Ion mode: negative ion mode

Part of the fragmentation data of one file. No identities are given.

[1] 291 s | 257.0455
257.0456 100

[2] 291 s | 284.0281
283.0249 100
284.0281 18

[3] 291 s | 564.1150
178.0146 51
206.0096 51
207.0173 46
329.0543 100
520.1248 38
564.1155 78

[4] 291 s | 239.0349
239.0349 100

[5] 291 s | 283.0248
283.0248 100

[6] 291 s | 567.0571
567.0571 100

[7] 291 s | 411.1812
411.1813 100

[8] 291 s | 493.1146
493.1143 100

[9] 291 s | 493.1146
109.0295 12
123.0452 10
137.0245 23
138.0323 30
175.0262 17
202.0788 19
341.0667 14
457.1871 10
493.1137 100

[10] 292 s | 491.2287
87.0088 24
491.2282 100

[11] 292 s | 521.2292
521.2294 100

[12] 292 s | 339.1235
339.1235 100

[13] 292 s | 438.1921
438.1922 100

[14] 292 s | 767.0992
767.0992 100

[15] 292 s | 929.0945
406.9609 16
426.9675 100
427.9701 3

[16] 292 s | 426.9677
426.9677 100

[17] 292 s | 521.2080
521.2079 100

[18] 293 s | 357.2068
357.2068 100

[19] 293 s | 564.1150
564.1150 100

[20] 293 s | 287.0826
287.0826 100

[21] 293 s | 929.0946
929.0946 100

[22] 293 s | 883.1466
202.0788 19
203.0824 3
386.9545 5
406.9612 23
426.9675 100

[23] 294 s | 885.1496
883.1466 100
885.1498 12

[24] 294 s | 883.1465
406.9611 16
426.9677 100

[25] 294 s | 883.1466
406.9617 18
426.9683 100

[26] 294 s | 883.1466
406.9610 17
426.9677 100

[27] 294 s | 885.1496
202.0788 12
406.9611 17
408.9585 16
426.9678 100
427.9706 48
428.9648 88

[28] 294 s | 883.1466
406.9615 15
426.9681 100

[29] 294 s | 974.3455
202.0788 57
518.1669 100

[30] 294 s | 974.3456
202.0788 61
518.1659 100

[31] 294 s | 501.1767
455.1714 100
501.1794 52

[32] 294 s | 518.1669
61.9885 100
202.0788 4
518.1672 4

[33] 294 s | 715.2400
715.2400 100

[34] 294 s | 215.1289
171.1391 52
215.1288 100

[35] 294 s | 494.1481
202.0788 17
426.9681 6
494.1479 100

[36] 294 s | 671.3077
215.1289 98
216.1322 10
671.3077 100

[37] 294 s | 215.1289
215.1289 100

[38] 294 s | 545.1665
60.9932 5
88.9881 100
89.0244 24
202.0788 9

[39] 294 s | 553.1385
453.1665 3
491.1479 15
492.1513 5
493.1444 4
501.1767 100
502.1800 31
503.1825 6
518.1669 41
519.1702 12
520.1729 2

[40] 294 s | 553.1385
96.9602 100
202.0788 9

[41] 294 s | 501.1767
455.1714 100
501.1772 54

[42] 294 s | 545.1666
60.9931 6
88.9881 100
89.0244 28
202.0788 7

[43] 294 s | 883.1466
406.9617 17
426.9683 100
427.9711 2

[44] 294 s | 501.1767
455.1712 100

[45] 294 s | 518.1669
61.9885 100
518.1664 4

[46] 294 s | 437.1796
436.1763 100
437.1794 31

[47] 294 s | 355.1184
355.1184 100

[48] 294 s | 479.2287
479.2286 100

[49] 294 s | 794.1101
202.0788 5
406.9612 18
426.9678 100

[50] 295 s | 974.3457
202.0788 57
518.1667 100

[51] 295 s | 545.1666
60.9932 6
88.9881 100
89.0245 25
202.0788 7

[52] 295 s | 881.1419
881.1420 100

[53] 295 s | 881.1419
202.0788 3
365.1502 6
391.1662 7
406.9615 23
409.1769 64
410.1801 4
426.9681 100
453.1668 51
454.1703 3
881.1422 38

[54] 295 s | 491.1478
202.0788 15
491.1472 100

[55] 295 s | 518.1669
61.9884 100
202.0788 9
518.1664 6

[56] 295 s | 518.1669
61.9884 100
202.0788 3
518.1671 4

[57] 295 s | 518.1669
61.9885 100
202.0788 11
518.1616 6

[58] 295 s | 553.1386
96.9602 100
202.0788 7

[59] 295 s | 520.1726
61.9885 100
63.9926 12
202.0788 5
520.1691 4

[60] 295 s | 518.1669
61.9884 100
202.0788 5
518.1675 3

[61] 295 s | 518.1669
61.9884 100
202.0788 8
518.1663 6

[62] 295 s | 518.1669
61.9885 100
202.0788 8
518.1629 5

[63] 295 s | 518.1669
61.9885 100

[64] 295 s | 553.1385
96.9602 100
202.0788 7

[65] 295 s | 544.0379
202.0788 7
324.0462 12
481.0420 100
482.0447 6

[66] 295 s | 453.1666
453.1666 100

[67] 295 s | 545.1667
60.9931 15
88.9881 100
89.0244 21
202.0788 14

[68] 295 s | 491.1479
491.2302 100

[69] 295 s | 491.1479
202.0788 100
491.1479 77

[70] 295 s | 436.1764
436.1766 100

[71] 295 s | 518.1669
61.9885 100
202.0788 9

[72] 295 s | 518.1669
61.9884 100
202.0788 10

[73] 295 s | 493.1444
137.0240 13
138.0320 15
175.0264 14
202.0788 100
203.0825 20

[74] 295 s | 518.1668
61.9884 100
202.0788 2
518.1664 4

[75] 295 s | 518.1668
61.9884 100
202.0788 9
518.1627 5

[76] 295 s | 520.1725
61.9885 100
63.9927 12
202.0788 5

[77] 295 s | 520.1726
61.9884 100
63.9926 13
202.0788 8
520.1708 3

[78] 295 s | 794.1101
794.1100 100

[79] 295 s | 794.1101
202.0788 4
406.9612 17
426.9678 100

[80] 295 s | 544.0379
544.0379 100

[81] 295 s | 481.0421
481.0421 100

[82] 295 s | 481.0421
324.0462 13
481.0420 100

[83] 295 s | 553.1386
79.9573 3
96.9601 100
175.0273 3
202.0788 7

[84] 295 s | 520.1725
61.9884 100
63.9926 12
202.0788 6

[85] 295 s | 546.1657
545.1667 100
546.1658 46

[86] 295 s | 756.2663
756.2665 100

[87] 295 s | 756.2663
123.0452 2
136.0404 7
202.0788 4
243.0536 2
258.0773 100
259.0807 3
300.0880 69
301.0910 2

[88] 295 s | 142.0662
142.0662 100

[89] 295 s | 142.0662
142.0663 100

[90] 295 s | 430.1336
429.1302 100
430.1335 26

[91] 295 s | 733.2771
733.2771 100

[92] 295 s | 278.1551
278.1550 100

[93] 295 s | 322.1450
322.1450 100

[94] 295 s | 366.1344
366.1344 100

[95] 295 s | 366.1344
142.0661 100
278.1547 32

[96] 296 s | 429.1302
429.1302 100

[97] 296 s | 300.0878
300.0878 100

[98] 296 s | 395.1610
395.1611 100

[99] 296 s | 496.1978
496.1977 100

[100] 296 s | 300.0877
258.0774 76
300.0876 100
